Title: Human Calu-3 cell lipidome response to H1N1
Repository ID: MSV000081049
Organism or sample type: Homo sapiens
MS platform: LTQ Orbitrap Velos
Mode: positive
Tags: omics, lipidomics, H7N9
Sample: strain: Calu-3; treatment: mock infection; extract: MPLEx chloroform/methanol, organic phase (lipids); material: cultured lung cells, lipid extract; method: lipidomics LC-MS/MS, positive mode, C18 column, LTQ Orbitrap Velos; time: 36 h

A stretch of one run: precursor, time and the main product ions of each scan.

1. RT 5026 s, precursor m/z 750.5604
<pre>
184.0877|0.394
185.0097|0.105
364.3627|0.083
689.9933|0.079
690.8568|0.127
692.0265|0.343
707.6792|0.165
732.2719|0.373
733.2023|0.137
750.5492|1.000
</pre>

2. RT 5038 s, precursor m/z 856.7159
<pre>
183.9630|1.000
796.7887|0.042
</pre>

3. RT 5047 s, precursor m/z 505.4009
<pre>
393.2856|0.070
429.3041|0.071
445.1485|0.428
446.1299|0.105
447.3132|0.210
461.2533|0.073
469.4142|0.125
487.4302|1.000
488.3603|0.431
496.9497|0.266
</pre>

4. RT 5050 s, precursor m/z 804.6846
<pre>
184.0193|1.000
185.0233|0.115
591.5441|0.112
744.7625|0.081
745.9185|0.094
768.4591|0.095
775.7430|0.042
786.7550|0.187
787.7288|0.106
</pre>

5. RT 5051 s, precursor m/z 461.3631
<pre>
141.0986|0.198
289.2076|0.390
303.1679|0.325
307.2054|0.212
401.2124|0.749
402.2995|0.169
403.3262|0.405
443.3288|1.000
444.2572|0.672
459.2925|0.181
</pre>

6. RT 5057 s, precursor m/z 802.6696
<pre>
184.0610|1.000
742.5067|0.041
784.7584|0.107
</pre>

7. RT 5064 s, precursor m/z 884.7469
<pre>
184.0673|1.000
600.9027|0.075
627.7305|0.053
697.3534|0.098
800.2721|0.062
824.7440|0.117
825.8688|0.062
866.3319|0.099
867.1459|0.150
867.9604|0.114
</pre>

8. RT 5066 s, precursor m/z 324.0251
<pre>
263.9134|1.000
264.8987|0.606
266.1708|0.048
305.2537|0.086
306.3406|0.233
307.2123|0.058
</pre>

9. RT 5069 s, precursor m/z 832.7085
<pre>
183.9954|1.000
185.0724|0.145
186.1028|0.049
355.0477|0.050
547.4763|0.051
772.7026|0.179
773.6624|0.083
789.6226|0.059
814.8063|0.185
815.7775|0.058
</pre>

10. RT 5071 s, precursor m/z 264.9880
<pre>
221.9926|0.077
222.9766|1.000
223.9782|0.494
224.9788|0.164
247.9720|0.042
264.9870|0.754
</pre>

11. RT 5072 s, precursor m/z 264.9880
<pre>
149.1234|0.136
181.0397|0.332
191.1692|0.150
205.0724|0.282
206.9889|0.274
219.2356|0.190
223.0672|0.113
236.8689|0.123
246.1210|0.221
247.3097|1.000
</pre>

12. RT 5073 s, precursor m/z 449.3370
<pre>
141.1456|0.150
290.1862|0.123
308.2910|0.131
389.1696|0.580
390.2372|0.164
391.1365|0.389
405.1169|0.129
407.1080|0.154
431.3195|1.000
432.2614|0.394
</pre>

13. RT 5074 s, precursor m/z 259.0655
<pre>
175.1219|0.163
199.1372|0.278
203.1289|0.237
213.0250|0.128
216.2152|0.125
216.9799|0.324
227.1992|0.144
231.1879|0.199
241.1534|1.000
242.2289|0.296
</pre>

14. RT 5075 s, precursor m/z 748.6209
<pre>
183.9945|1.000
185.1159|0.163
491.3643|0.052
663.3712|0.077
688.3914|0.086
690.0920|0.069
705.6130|0.063
730.3685|0.179
731.5912|0.073
748.6296|0.634
</pre>

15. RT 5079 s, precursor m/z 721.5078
<pre>
183.9513|1.000
185.0267|0.146
594.4285|0.108
636.3679|0.107
647.4695|0.089
661.4934|0.425
663.3456|0.209
685.4436|0.125
702.6876|0.226
703.6494|0.329
</pre>

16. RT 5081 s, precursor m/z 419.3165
<pre>
127.0870|0.458
148.9951|0.102
275.1389|1.000
293.1708|0.326
359.0896|0.241
361.1476|0.087
375.1917|0.054
401.2970|0.554
402.2341|0.133
419.3207|0.611
</pre>

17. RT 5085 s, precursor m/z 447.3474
<pre>
85.0983|0.097
141.1047|0.606
289.1398|1.000
307.2224|0.224
386.8466|0.046
429.4693|0.107
</pre>

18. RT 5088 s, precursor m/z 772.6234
<pre>
183.9611|1.000
504.4337|0.113
585.2994|0.069
687.7206|0.054
713.5148|0.114
714.8853|0.052
728.8607|0.056
729.4800|0.141
754.5919|0.168
755.6461|0.078
</pre>

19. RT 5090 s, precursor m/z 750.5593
<pre>
184.0729|1.000
185.0768|0.229
186.0765|0.058
316.9038|0.067
398.9942|0.114
399.9979|0.099
400.9969|0.233
</pre>

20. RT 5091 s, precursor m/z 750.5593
<pre>
184.0215|1.000
390.3956|0.180
632.2275|0.137
690.3643|0.372
692.0668|0.908
707.3306|0.458
720.7023|0.161
731.9523|0.416
732.6127|0.720
733.3719|0.388
</pre>

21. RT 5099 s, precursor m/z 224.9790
<pre>
149.0464|0.042
152.1928|0.154
161.1059|0.124
167.0842|0.066
168.2093|0.083
179.1034|0.228
206.1535|0.046
207.1718|1.000
209.0965|0.149
209.9581|0.114
</pre>

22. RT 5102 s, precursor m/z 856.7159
<pre>
183.9805|1.000
838.6935|0.053
839.6041|0.048
</pre>

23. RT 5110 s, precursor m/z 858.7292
<pre>
184.0153|1.000
185.0435|0.060
840.8059|0.106
841.7791|0.076
</pre>

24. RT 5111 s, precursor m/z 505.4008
<pre>
429.5167|0.043
445.2177|0.233
446.2582|0.083
447.2859|0.195
460.5585|0.050
469.4158|0.056
487.4371|0.650
488.3950|0.180
496.9292|0.195
505.3987|1.000
</pre>

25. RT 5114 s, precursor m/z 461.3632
<pre>
141.0515|0.174
289.1456|0.516
303.1272|0.350
307.2231|0.159
321.2641|0.227
401.0014|0.347
403.2141|0.454
443.3172|1.000
444.2935|0.382
452.1826|0.219
</pre>

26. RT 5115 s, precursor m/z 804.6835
<pre>
183.9747|1.000
547.5103|0.066
591.4963|0.123
786.6691|0.115
787.6061|0.117
</pre>

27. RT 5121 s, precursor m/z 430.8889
<pre>
208.9190|0.109
210.9205|0.055
318.9333|0.504
320.9338|1.000
</pre>

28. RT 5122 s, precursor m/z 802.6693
<pre>
183.9772|1.000
784.6935|0.219
785.6490|0.047
</pre>

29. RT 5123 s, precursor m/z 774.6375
<pre>
183.9858|1.000
714.5723|0.095
731.4188|0.177
756.7214|0.215
757.6128|0.046
</pre>

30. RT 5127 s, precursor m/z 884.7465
<pre>
183.9810|1.000
504.2911|0.046
799.9631|0.065
824.6266|0.094
825.2329|0.047
842.8137|0.041
852.3862|0.059
865.8813|0.074
866.7612|0.155
867.6421|0.078
</pre>

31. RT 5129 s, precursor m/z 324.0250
<pre>
180.1010|0.048
263.9484|1.000
265.0253|0.512
306.1841|0.269
307.2166|0.092
</pre>

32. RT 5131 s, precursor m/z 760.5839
<pre>
183.9678|1.000
281.0804|0.081
283.0921|0.064
505.2067|0.066
547.4719|0.086
700.5044|0.078
702.4448|0.064
742.4352|0.127
743.4298|0.140
</pre>

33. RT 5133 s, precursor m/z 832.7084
<pre>
184.0111|1.000
185.0033|0.248
185.9856|0.063
649.5571|0.051
745.8572|0.082
772.4330|0.077
773.7931|0.067
814.6472|0.193
815.5160|0.106
824.3362|0.052
</pre>

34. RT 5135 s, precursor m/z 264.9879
<pre>
221.9926|0.081
222.9766|1.000
223.9781|0.521
224.9789|0.175
247.9719|0.048
264.9870|0.775
</pre>

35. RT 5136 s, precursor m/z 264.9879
<pre>
181.1397|0.153
191.0457|0.093
205.0042|0.277
207.0522|0.121
219.1782|0.250
221.1776|0.177
223.0649|0.248
246.1161|0.218
247.1363|1.000
248.0798|0.163
</pre>

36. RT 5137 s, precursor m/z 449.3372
<pre>
142.1306|0.093
179.0525|0.106
289.1688|0.096
389.1205|0.494
390.1374|0.103
391.1158|0.332
406.3394|0.084
407.1386|0.097
431.3730|1.000
432.2603|0.179
</pre>

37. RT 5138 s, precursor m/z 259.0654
<pre>
90.0628|0.219
156.9258|0.329
159.0789|0.358
199.0876|0.685
213.1613|0.525
216.0701|0.329
217.0157|0.783
223.0406|0.241
241.0974|1.000
242.0978|0.689
</pre>

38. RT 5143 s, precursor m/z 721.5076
<pre>
184.0555|1.000
185.0300|0.132
547.4264|0.086
589.7099|0.080
661.5974|0.154
662.7715|0.123
677.4037|0.104
685.3169|0.127
703.4966|0.367
704.5131|0.223
</pre>

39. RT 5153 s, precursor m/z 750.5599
<pre>
184.0730|1.000
185.0768|0.193
186.0783|0.055
207.9662|0.040
398.9949|0.105
399.9940|0.105
400.9962|0.215
</pre>

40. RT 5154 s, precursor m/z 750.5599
<pre>
184.0667|1.000
185.1254|0.286
364.2537|0.224
390.3409|0.284
689.8691|0.333
690.5618|0.206
691.9100|0.722
718.5394|0.224
731.9385|0.576
732.6199|0.949
</pre>

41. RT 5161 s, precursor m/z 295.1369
<pre>
95.0861|0.733
109.1013|0.854
123.0811|0.659
137.9998|0.664
178.9733|0.699
207.0997|0.857
224.9789|1.000
225.0422|0.982
277.1357|0.646
277.1920|0.711
</pre>

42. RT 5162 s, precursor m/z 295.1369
<pre>
137.1178|0.074
207.1494|0.136
235.1660|0.272
237.1779|0.197
249.2177|0.145
253.0699|0.099
259.2210|0.112
267.3233|0.093
277.2734|1.000
278.1437|0.076
</pre>

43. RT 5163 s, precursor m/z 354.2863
<pre>
103.0066|0.831
174.9908|1.000
267.0309|0.371
294.0799|0.388
294.9476|0.191
296.1876|0.240
311.0850|0.186
312.1816|0.158
336.3342|0.630
337.2717|0.790
</pre>

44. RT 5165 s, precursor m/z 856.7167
<pre>
183.9758|1.000
797.7482|0.043
839.0835|0.071
</pre>

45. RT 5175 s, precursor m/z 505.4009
<pre>
420.3557|0.075
445.1831|0.412
446.1983|0.084
447.3340|0.212
461.1737|0.058
463.3425|0.127
469.5381|0.144
487.3830|1.000
488.4353|0.381
496.7482|0.273
</pre>

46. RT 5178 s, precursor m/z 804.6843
<pre>
184.0385|1.000
591.4830|0.165
745.6963|0.053
786.6581|0.131
787.6907|0.074
</pre>

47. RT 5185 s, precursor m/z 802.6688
<pre>
184.0207|1.000
742.6604|0.082
759.6559|0.072
784.6814|0.153
785.4984|0.066
</pre>

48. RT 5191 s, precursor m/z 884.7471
<pre>
184.0549|1.000
504.4245|0.089
628.6248|0.051
755.7415|0.047
802.7312|0.054
824.7446|0.090
825.4706|0.072
866.0297|0.128
867.0154|0.138
867.7781|0.134
</pre>

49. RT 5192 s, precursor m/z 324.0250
<pre>
199.1276|0.042
263.9402|1.000
264.9316|0.476
305.1977|0.107
306.2415|0.231
307.3039|0.047
</pre>

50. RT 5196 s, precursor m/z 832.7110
<pre>
184.0349|1.000
185.0027|0.181
186.0802|0.064
355.0558|0.074
483.3108|0.049
745.4492|0.080
772.5525|0.101
789.8401|0.049
814.5750|0.137
815.6592|0.093
</pre>

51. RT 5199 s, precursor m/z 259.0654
<pre>
147.0115|0.105
156.8831|0.103
199.0009|0.323
200.0859|0.092
213.2171|0.117
217.0710|0.495
231.2435|0.098
240.2279|0.202
241.2058|1.000
242.1716|0.187
</pre>

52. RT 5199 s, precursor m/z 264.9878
<pre>
221.9925|0.082
222.9765|1.000
223.9781|0.496
224.9788|0.177
247.9717|0.044
264.9869|0.759
</pre>

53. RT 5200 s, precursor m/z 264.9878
<pre>
139.1711|0.056
181.0956|0.152
205.1994|0.141
207.0571|0.226
219.1296|0.086
223.0091|0.098
236.1404|0.057
246.2185|0.195
247.2080|1.000
248.1198|0.045
</pre>

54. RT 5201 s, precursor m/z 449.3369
<pre>
141.1720|0.130
142.1274|0.093
179.0340|0.127
290.1556|0.122
389.1410|0.652
390.1481|0.146
391.0792|0.521
413.2643|0.143
431.3091|1.000
432.3188|0.298
</pre>

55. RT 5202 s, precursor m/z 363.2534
<pre>
99.0546|0.312
148.9964|0.137
247.0661|1.000
265.2272|0.230
302.9882|0.883
305.1084|0.273
307.1143|0.148
321.1066|0.160
345.2096|0.739
346.2293|0.201
</pre>

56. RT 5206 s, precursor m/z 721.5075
<pre>
183.9866|1.000
636.7310|0.103
660.3894|0.125
661.3710|0.397
663.1987|0.126
689.3330|0.103
703.0734|0.444
703.9751|0.299
704.6929|0.104
713.0176|0.123
</pre>

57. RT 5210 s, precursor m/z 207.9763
<pre>
109.1234|0.787
148.0399|0.567
149.0356|0.961
149.9789|0.515
151.1205|0.538
165.1155|0.467
179.1870|0.541
180.1180|0.634
189.0437|0.714
191.0912|1.000
</pre>

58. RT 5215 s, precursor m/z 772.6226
<pre>
183.9813|1.000
604.5618|0.050
698.4982|0.054
712.6113|0.107
713.6511|0.082
714.6538|0.112
728.6492|0.052
729.7566|0.179
754.5811|0.218
755.7467|0.055
</pre>

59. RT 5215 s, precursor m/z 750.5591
<pre>
95.0857|0.053
184.0732|1.000
185.0768|0.232
186.0772|0.080
314.9033|0.053
316.9039|0.136
398.9948|0.102
399.9958|0.093
400.9975|0.203
</pre>

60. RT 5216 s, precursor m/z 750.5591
<pre>
183.9926|1.000
364.2144|0.193
390.4011|0.276
689.9619|0.248
690.6553|0.303
692.1212|0.860
707.6780|0.315
731.8214|0.324
732.7133|0.690
733.5245|0.469
</pre>

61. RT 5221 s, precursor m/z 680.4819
<pre>
311.1498|0.147
594.9500|0.149
619.8958|0.193
620.4978|0.233
621.5398|0.170
624.5109|0.309
636.2811|0.190
648.0150|0.168
662.3713|1.000
663.4545|0.732
</pre>

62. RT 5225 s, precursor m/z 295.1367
<pre>
207.0406|0.080
211.1387|0.090
235.0673|0.319
237.0964|0.182
249.2010|0.125
253.1950|0.119
259.2574|0.098
267.3003|0.081
277.1691|1.000
278.1566|0.107
</pre>

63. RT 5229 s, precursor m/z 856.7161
<pre>
183.9799|1.000
796.6846|0.048
797.7769|0.060
838.4595|0.065
</pre>

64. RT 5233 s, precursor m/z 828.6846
<pre>
184.0454|1.000
572.2980|0.061
573.0867|0.079
723.7518|0.044
743.5251|0.058
768.6058|0.092
769.7053|0.257
771.0967|0.057
810.8734|0.177
811.8057|0.226
</pre>

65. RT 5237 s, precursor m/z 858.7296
<pre>
184.0177|1.000
840.7645|0.075
841.7147|0.075
</pre>

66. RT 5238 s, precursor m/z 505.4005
<pre>
421.2631|0.131
445.2007|0.549
446.2483|0.130
447.2860|0.326
462.2942|0.089
469.4641|0.180
487.3467|1.000
488.3347|0.551
496.2106|0.143
496.9694|0.194
</pre>

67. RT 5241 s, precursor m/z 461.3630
<pre>
289.2556|0.237
303.2190|0.284
379.0513|0.189
401.2002|0.615
402.2894|0.277
403.1573|0.464
417.3248|0.188
419.1616|0.188
443.3311|1.000
444.2805|0.467
</pre>

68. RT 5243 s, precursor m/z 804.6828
<pre>
183.9518|1.000
185.0177|0.045
591.4163|0.090
605.3854|0.051
663.5170|0.132
745.6754|0.052
786.7606|0.090
787.5131|0.070
</pre>

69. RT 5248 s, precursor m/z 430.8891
<pre>
208.9107|0.111
210.9359|0.064
318.9364|0.511
320.9014|1.000
</pre>

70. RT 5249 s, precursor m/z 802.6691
<pre>
184.0660|1.000
742.6671|0.068
784.6809|0.121
785.7036|0.067
</pre>

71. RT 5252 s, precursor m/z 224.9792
<pre>
95.0769|0.364
105.1135|0.219
113.0489|0.160
137.0400|0.409
166.0716|0.250
182.1161|0.473
182.9612|0.300
206.0555|1.000
207.0949|0.285
208.8489|0.230
</pre>

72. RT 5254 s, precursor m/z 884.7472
<pre>
184.0263|1.000
799.7516|0.081
811.0140|0.040
824.6029|0.071
826.8328|0.047
848.4106|0.070
865.7583|0.071
866.8190|0.258
867.7743|0.099
</pre>

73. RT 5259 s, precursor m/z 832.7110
<pre>
183.9473|1.000
184.9669|0.059
745.1373|0.053
773.6261|0.110
774.7374|0.068
802.3589|0.074
814.5911|0.237
815.4724|0.085
816.3297|0.053
824.2729|0.049
</pre>

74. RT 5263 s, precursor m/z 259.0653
<pre>
159.1060|0.270
199.0680|0.633
200.1058|0.217
203.1278|0.191
216.1401|0.243
217.1479|0.676
224.2111|0.182
231.0680|0.471
240.9319|1.000
242.2119|0.402
</pre>

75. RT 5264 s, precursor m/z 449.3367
<pre>
141.1149|0.130
142.1397|0.121
290.1414|0.140
389.2048|0.543
391.1731|0.439
406.1845|0.163
407.3484|0.140
413.2473|0.124
431.2908|1.000
432.1931|0.253
</pre>

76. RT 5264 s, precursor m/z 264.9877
<pre>
221.9926|0.070
222.9764|1.000
223.9780|0.490
224.9787|0.171
264.9868|0.441
</pre>

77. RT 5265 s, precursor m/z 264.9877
<pre>
177.1874|0.087
181.0530|0.230
191.2375|0.070
205.0869|0.209
207.0918|0.089
219.2328|0.182
222.2769|0.067
237.1337|0.109
246.2014|0.241
247.1871|1.000
</pre>

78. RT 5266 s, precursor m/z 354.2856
<pre>
103.0835|0.814
175.0906|0.871
267.0078|0.562
294.2202|0.436
296.0962|0.144
308.2838|0.138
311.2528|0.117
312.1944|0.297
336.2806|1.000
337.2504|0.805
</pre>

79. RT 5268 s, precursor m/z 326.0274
<pre>
223.9780|0.070
224.9788|0.336
266.0056|0.424
266.9893|1.000
</pre>

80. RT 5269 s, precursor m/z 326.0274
<pre>
265.2260|0.073
266.0289|1.000
267.0646|0.353
307.1794|0.055
308.2113|0.076
</pre>

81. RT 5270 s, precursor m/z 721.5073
<pre>
183.9982|1.000
185.0119|0.107
595.1913|0.260
623.6212|0.102
647.4218|0.101
661.3662|0.484
663.1296|0.291
677.4207|0.126
703.2670|0.979
704.5782|0.140
</pre>

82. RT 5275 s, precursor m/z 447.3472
<pre>
85.1002|0.133
99.0757|0.100
141.0677|0.584
148.9837|0.047
289.0794|1.000
307.2168|0.204
389.1295|0.046
429.3314|0.134
430.3149|0.060
</pre>

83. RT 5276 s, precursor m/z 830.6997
<pre>
184.0068|1.000
812.5103|0.050
</pre>

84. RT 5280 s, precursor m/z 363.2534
<pre>
99.1129|0.187
149.0722|0.239
247.0853|0.701
265.1383|0.173
302.9629|1.000
304.0699|0.158
305.0667|0.386
321.1185|0.134
345.2670|0.647
363.2515|0.717
</pre>

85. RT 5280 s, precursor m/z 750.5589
<pre>
184.0730|1.000
185.0769|0.185
186.0770|0.078
361.2713|0.041
387.2880|0.072
398.9930|0.119
399.9949|0.116
400.9972|0.264
</pre>

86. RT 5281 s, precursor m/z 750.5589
<pre>
183.9920|0.943
185.0853|0.186
364.2324|0.238
494.0823|0.247
690.6033|0.426
691.9120|1.000
692.7756|0.205
707.6914|0.236
732.4172|0.786
733.4752|0.222
</pre>

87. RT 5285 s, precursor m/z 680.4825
<pre>
595.1440|0.485
617.4785|0.209
619.4027|0.348
620.2833|0.327
620.8898|0.414
624.0195|0.239
624.6523|0.420
661.8881|0.393
662.5478|1.000
663.5857|0.900
</pre>

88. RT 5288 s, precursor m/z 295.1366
<pre>
179.0910|0.052
207.0278|0.105
235.0208|0.256
237.0883|0.093
252.0662|0.053
253.1529|0.073
259.1885|0.079
267.2394|0.079
277.1181|1.000
278.1633|0.243
</pre>

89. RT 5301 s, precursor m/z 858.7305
<pre>
183.9965|1.000
184.9450|0.047
602.3770|0.056
840.4989|0.063
841.4574|0.078
</pre>

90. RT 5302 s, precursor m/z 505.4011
<pre>
417.3385|0.105
420.3781|0.128
429.3131|0.114
445.2937|0.385
447.2165|0.337
459.3010|0.136
487.4291|1.000
488.3436|0.416
489.4402|0.091
496.7445|0.341
</pre>

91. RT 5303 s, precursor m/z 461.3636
<pre>
95.0855|0.082
109.1022|0.106
149.0232|0.703
179.0251|0.095
205.9742|0.080
222.9759|1.000
223.9781|0.376
224.9775|0.176
401.2479|0.088
459.1858|0.089
</pre>

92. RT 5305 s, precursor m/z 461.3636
<pre>
141.0762|0.125
289.1147|0.135
303.0669|0.105
307.1539|0.133
401.2754|0.187
403.1507|0.190
443.3475|0.380
444.2627|0.152
452.5131|0.108
461.3698|1.000
</pre>

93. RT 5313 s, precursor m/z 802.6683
<pre>
184.0179|1.000
759.8816|0.047
784.6542|0.133
785.7006|0.058
</pre>

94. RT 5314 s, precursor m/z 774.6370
<pre>
184.0161|1.000
509.3216|0.041
731.6014|0.133
756.6001|0.202
757.5939|0.044
</pre>

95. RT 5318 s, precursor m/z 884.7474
<pre>
183.9653|1.000
185.0146|0.057
601.5775|0.044
628.6812|0.060
799.7139|0.070
824.6221|0.083
825.8225|0.046
840.6422|0.073
867.0162|0.226
867.9233|0.047
</pre>

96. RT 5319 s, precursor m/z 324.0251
<pre>
221.1709|0.041
262.2665|0.055
263.9699|1.000
265.0871|0.678
278.2091|0.056
281.1970|0.046
282.0522|0.040
288.2125|0.056
306.3669|0.178
307.2102|0.059
</pre>

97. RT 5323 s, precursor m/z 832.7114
<pre>
184.0304|1.000
185.0985|0.156
186.0774|0.090
773.0134|0.128
773.6644|0.142
774.8839|0.079
796.8527|0.083
814.6539|0.165
815.5565|0.100
816.4873|0.070
</pre>

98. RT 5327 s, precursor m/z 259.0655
<pre>
156.9652|0.168
185.0447|0.137
199.1176|0.482
203.2344|0.375
216.2163|0.141
217.1674|0.645
230.1961|0.155
231.2328|0.182
241.1552|1.000
242.2480|0.147
</pre>

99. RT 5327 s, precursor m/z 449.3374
<pre>
142.1518|0.078
290.2898|0.108
291.1941|0.087
364.3761|0.083
388.9956|0.600
390.0958|0.091
391.0610|0.229
413.3177|0.142
431.3508|1.000
432.3475|0.453
</pre>

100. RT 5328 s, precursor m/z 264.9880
<pre>
221.9924|0.063
222.9764|1.000
223.9780|0.538
224.9786|0.184
264.9867|0.440
</pre>

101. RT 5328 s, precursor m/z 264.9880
<pre>
162.9862|0.094
205.1046|0.240
207.1777|0.131
218.2083|0.084
219.2746|0.094
223.1289|0.066
229.2144|0.101
246.2133|0.139
247.1939|1.000
248.0343|0.073
</pre>

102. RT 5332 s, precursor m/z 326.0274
<pre>
265.0053|0.057
265.9473|1.000
266.9469|0.375
307.2192|0.061
308.2788|0.101
</pre>

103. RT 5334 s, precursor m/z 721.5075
<pre>
184.0939|1.000
371.1783|0.098
533.4799|0.086
551.4875|0.097
660.8081|0.137
661.5310|0.288
663.0413|0.119
677.5442|0.081
702.7009|0.117
703.6141|0.638
</pre>

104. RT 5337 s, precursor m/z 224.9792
<pre>
143.0613|0.163
148.1290|0.328
166.9603|0.183
179.1571|1.000
182.1065|0.448
183.0460|0.511
193.2316|0.382
197.1249|0.402
206.2653|0.253
207.2201|0.694
</pre>

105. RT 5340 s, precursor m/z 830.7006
<pre>
183.9458|1.000
813.3519|0.052
</pre>

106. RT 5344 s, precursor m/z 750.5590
<pre>
184.0729|1.000
185.0766|0.188
186.0771|0.060
316.9022|0.060
387.2871|0.040
398.9949|0.137
399.9960|0.093
400.9965|0.218
</pre>

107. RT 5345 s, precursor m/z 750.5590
<pre>
183.9907|0.932
185.0326|0.202
364.2997|0.277
664.9303|0.257
690.2212|0.422
691.9642|1.000
706.4364|0.228
707.6510|0.464
731.8866|0.544
732.6682|0.611
</pre>

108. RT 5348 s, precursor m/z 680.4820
<pre>
584.4409|0.152
595.0997|0.388
608.4793|0.147
620.3506|0.318
624.6557|0.196
636.5118|0.181
644.5930|0.170
661.8560|0.139
662.5085|1.000
663.5115|0.510
</pre>

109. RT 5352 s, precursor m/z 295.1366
<pre>
123.0382|0.099
179.0458|0.110
207.0275|0.134
235.0725|0.302
236.0734|0.089
237.0320|0.245
249.1528|0.142
259.2083|0.203
277.1871|1.000
278.1530|0.165
</pre>

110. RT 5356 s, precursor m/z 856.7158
<pre>
183.9827|1.000
797.8379|0.086
838.6073|0.061
839.7062|0.044
</pre>

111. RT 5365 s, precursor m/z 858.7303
<pre>
183.9806|1.000
185.0254|0.054
798.6117|0.074
840.8643|0.117
841.7456|0.082
</pre>

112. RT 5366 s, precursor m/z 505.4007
<pre>
420.1866|0.125
429.4183|0.086
445.1846|0.536
447.3016|0.232
448.9118|0.079
463.2485|0.132
469.3728|0.094
487.3363|1.000
488.2782|0.364
496.8564|0.420
</pre>

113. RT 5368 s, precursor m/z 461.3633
<pre>
289.2194|0.420
303.1296|0.257
401.2565|0.511
402.4367|0.288
403.3630|0.629
417.4540|0.191
418.4325|0.171
443.3872|1.000
444.2896|0.552
452.4004|0.338
</pre>

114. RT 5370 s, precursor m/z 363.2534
<pre>
149.0232|0.713
220.9469|0.227
222.9757|0.289
242.9444|1.000
262.9942|0.271
265.0021|0.247
267.0018|0.942
305.0412|0.545
307.1080|0.256
363.2574|0.608
</pre>

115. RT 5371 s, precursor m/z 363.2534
<pre>
99.0793|0.260
149.0302|0.151
195.0530|0.110
247.1423|1.000
265.1338|0.205
303.0455|0.773
305.0242|0.250
307.1498|0.144
345.1930|0.703
346.2352|0.154
</pre>

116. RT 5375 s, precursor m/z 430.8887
<pre>
208.9114|0.091
210.9020|0.054
318.8939|0.514
320.8866|1.000
</pre>

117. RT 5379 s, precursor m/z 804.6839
<pre>
184.0905|1.000
184.9601|0.093
548.8329|0.065
591.4202|0.110
663.6188|0.102
744.6505|0.079
768.5837|0.082
786.6140|0.303
787.6586|0.235
795.2148|0.065
</pre>

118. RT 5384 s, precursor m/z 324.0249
<pre>
211.0371|0.053
238.8193|0.072
264.0532|1.000
265.0916|0.461
278.1848|0.071
280.2079|0.104
295.0979|0.051
305.2235|0.234
306.1101|0.207
307.2955|0.092
</pre>
